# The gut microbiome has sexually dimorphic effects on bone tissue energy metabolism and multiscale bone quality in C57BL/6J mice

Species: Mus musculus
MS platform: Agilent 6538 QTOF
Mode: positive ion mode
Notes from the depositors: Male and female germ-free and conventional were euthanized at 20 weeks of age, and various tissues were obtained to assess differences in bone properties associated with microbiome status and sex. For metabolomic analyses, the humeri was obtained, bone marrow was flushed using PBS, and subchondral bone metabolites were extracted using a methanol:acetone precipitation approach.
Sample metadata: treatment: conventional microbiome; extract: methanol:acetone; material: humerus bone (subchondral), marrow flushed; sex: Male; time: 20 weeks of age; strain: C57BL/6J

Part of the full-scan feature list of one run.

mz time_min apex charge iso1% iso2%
122.095 0.18 1.6e5 - - -
103.952 0.18 8.5e4 - - -
124.082 0.18 5.5e4 1 10 -
105.951 0.18 3.9e4 - - -
135.001 0.18 9.1e3 - - -
138.097 0.18 8.1e3 - - -
137.110 0.18 8.0e3 - - -
148.110 0.18 7.9e3 - - -
102.127 0.23 2.6e5 1 8 -
100.109 0.23 3.0e4 1 8 -
214.136 0.23 7.6e3 1 23 -
226.948 0.25 2.9e4 1 5 -
150.123 0.28 1.8e4 - - -
294.932 0.28 1.2e4 - - -
162.123 0.28 9.7e3 - - -
108.077 0.28 9.2e3 - - -
162.992 0.30 8.6e3 - - -
158.959 0.32 1.9e4 - - -
261.128 0.32 8.5e3 1 16 -
136.110 0.34 4.3e4 - - -
132.984 0.37 7.5e3 - - -
123.088 0.48 9.2e4 - - -
439.127 0.82 3.7e4 - - -
685.423 0.82 3.0e4 - - -
441.126 0.82 1.9e4 1 24 -
659.281 0.84 4.5e4 1 37 -
553.251 0.84 3.2e4 - - -
576.326 0.84 1.5e4 - - -
710.384 0.84 1.4e4 1 41 -
453.312 0.84 1.1e4 - - -
419.179 0.87 2.6e4 - - -
521.299 0.89 1.1e5 - - -
361.229 0.93 1.6e4 - - -
460.262 0.98 8.4e5 1 27 -
625.385 1.00 3.2e6 1 34 7
581.354 1.00 2.5e6 1 31 -
537.333 1.00 1.7e6 1 30 -
560.407 1.00 1.2e6 1 33 -
493.306 1.00 9.9e5 1 28 -
415.208 1.00 7.8e5 1 27 -
576.401 1.00 7.5e5 - - -
533.358 1.00 7.4e5 1 28 -
516.380 1.00 6.0e5 1 33 -
851.391 1.00 5.8e5 1 53 16
489.336 1.00 4.9e5 - - -
556.437 1.00 3.9e5 1 31 -
532.379 1.00 3.7e5 - - -
445.307 1.00 3.4e5 - - -
449.279 1.00 3.4e5 1 27 -
468.386 1.00 3.2e5 - - -
472.353 1.00 2.7e5 1 33 -
488.290 1.00 2.3e5 1 35 -
639.395 1.00 2.3e5 - - -
578.390 1.00 2.2e5 - - -
119.082 1.00 2.2e5 - - -
401.281 1.00 1.9e5 - - -
528.406 1.00 1.8e5 - - -
595.374 1.00 1.5e5 - - -
488.352 1.00 1.4e5 - - -
424.357 1.00 1.3e5 - - -
513.413 1.00 1.2e5 - - -
676.493 1.00 1.2e5 - - -
484.379 1.00 1.1e5 - - -
405.255 1.00 1.0e5 - - -
632.467 1.00 1.0e5 - - -
551.346 1.00 1.0e5 - - -
130.155 1.00 8.3e4 - - -
669.410 1.02 1.9e6 1 35 8
437.183 1.02 1.0e6 1 26 4
620.428 1.02 9.2e5 - - -
245.133 1.02 6.9e5 - - -
124.082 1.02 5.5e5 - - -
289.155 1.02 5.2e5 - - -
600.460 1.02 3.7e5 1 33 -
572.425 1.02 2.1e5 - - -
683.421 1.02 1.9e5 - - -
678.466 1.02 8.4e4 - - -
720.515 1.02 8.3e4 - - -
692.488 1.05 1.4e6 1 41 10
664.453 1.05 9.0e5 1 49 13
122.095 1.05 3.2e5 - - -
685.386 1.05 1.1e5 - - -
474.252 1.05 9.7e4 - - -
617.461 1.05 7.0e4 - - -
102.127 1.07 3.5e5 - - -
644.488 1.07 3.4e5 1 36 -
312.230 1.09 1.7e5 - - -
750.525 1.09 1.2e5 1 44 -
727.449 1.09 1.2e5 1 39 -
722.495 1.09 7.0e4 - - -
764.539 1.09 3.7e4 - - -
736.510 1.12 1.1e6 1 40 10
713.437 1.12 8.8e5 1 39 9
708.476 1.12 5.2e5 1 47 12
729.410 1.12 1.3e5 1 35 -
469.387 1.12 3.5e4 - - -
666.444 1.14 5.9e4 - - -
688.513 1.16 3.1e5 1 39 9
660.478 1.16 1.4e5 1 36 -
562.417 1.18 5.6e4 - - -
214.136 1.18 2.1e4 - - -
794.551 1.21 1.0e5 1 44 -
766.521 1.21 3.9e4 - - -
753.511 1.23 1.3e5 - - -
774.437 1.23 2.8e4 - - -
780.536 1.25 6.3e5 1 45 12
618.446 1.25 9.5e4 1 38 -
597.328 1.25 4.9e4 - - -
604.429 1.27 1.5e6 1 35 8
732.542 1.27 2.1e5 1 45 -
577.403 1.27 1.2e5 1 23 -
192.155 1.27 3.3e4 - - -
243.117 1.27 2.5e4 - - -
732.532 1.30 2.4e5 1 40 -
356.256 1.30 9.2e4 - - -
704.501 1.30 8.6e4 - - -
725.433 1.30 2.0e4 - - -
648.459 1.32 2.4e6 1 35 8
620.428 1.32 5.1e5 - - -
662.473 1.32 1.9e5 1 37 -
641.358 1.32 8.7e4 1 35 -
838.573 1.32 6.7e4 1 49 -
634.445 1.32 4.1e4 - - -
676.493 1.32 2.8e4 - - -
444.272 1.32 2.5e4 - - -
400.250 1.32 2.1e4 - - -
600.460 1.34 4.1e5 1 32 -
572.425 1.34 1.1e5 1 33 -
622.431 1.34 5.1e4 - - -
627.387 1.34 4.0e4 - - -
578.390 1.34 3.2e4 - - -
371.159 1.34 2.1e4 - - -
824.562 1.37 2.9e5 1 44 13
692.488 1.39 1.5e6 1 40 10
706.497 1.39 1.6e5 1 41 -
797.534 1.39 6.4e4 - - -
678.466 1.39 6.1e4 - - -
817.457 1.39 3.9e4 - - -
720.515 1.39 2.2e4 - - -
669.410 1.41 1.1e6 1 36 8
664.453 1.41 6.9e5 1 45 11
685.386 1.41 1.3e5 1 38 -
616.450 1.41 1.3e5 1 37 -
683.421 1.41 9.1e4 1 35 -
275.141 1.41 2.7e4 - - -
621.408 1.43 2.2e5 1 34 -
616.459 1.43 1.4e5 1 35 -
776.558 1.43 8.6e4 1 46 -
333.182 1.43 6.5e4 - - -
637.383 1.43 2.8e4 - - -
646.494 1.43 2.1e4 - - -
303.135 1.43 1.7e4 - - -
769.461 1.43 1.6e4 - - -
319.132 1.46 2.6e4 - - -
753.492 1.48 1.7e5 1 39 10
173.076 1.48 3.6e4 - - -
289.036 1.48 3.5e4 - - -
124.082 1.50 1.6e5 - - -
727.449 1.50 1.4e5 1 40 -
722.495 1.50 6.2e4 1 40 -
174.010 1.50 2.1e4 - - -
713.437 1.52 1.3e6 1 39 9
708.476 1.52 5.3e5 1 55 15
729.410 1.52 1.2e5 1 40 17
738.521 1.52 7.3e4 - - -
319.169 1.52 3.0e4 - - -
660.478 1.55 1.4e5 1 35 -
781.421 1.55 1.8e4 - - -
665.439 1.57 2.8e5 1 34 9
840.558 1.59 5.0e4 - - -
363.155 1.59 2.0e4 - - -
861.487 1.59 1.6e4 - - -
391.188 1.62 1.6e4 - - -
771.478 1.64 1.3e5 1 43 -
465.222 1.64 1.8e4 - - -
787.450 1.64 1.1e4 - - -
773.431 1.66 7.3e4 1 42 19
766.521 1.66 4.2e4 1 44 -
813.485 1.66 9.2e3 - - -
757.458 1.68 1.1e6 1 41 10
752.509 1.68 3.3e5 - - -
753.501 1.68 2.2e5 1 31 -
825.451 1.68 1.7e4 - - -
732.542 1.71 1.0e5 - - -
725.433 1.71 2.1e4 - - -
709.458 1.73 3.1e5 1 37 10
704.511 1.73 1.1e5 1 40 12
798.517 1.73 5.6e4 - - -
793.562 1.73 1.7e4 - - -
217.097 1.77 7.9e5 1 9 2
810.551 1.80 2.7e4 1 47 -
435.215 1.80 1.2e4 - - -
838.583 1.82 2.9e4 1 46 -
509.252 1.82 1.5e4 - - -
796.533 1.84 1.6e5 - - -
815.500 1.84 1.0e5 1 45 -
825.571 1.84 6.6e4 - - -
884.586 1.84 2.0e4 - - -
869.475 1.84 1.3e4 - - -
801.487 1.86 7.2e5 1 43 12
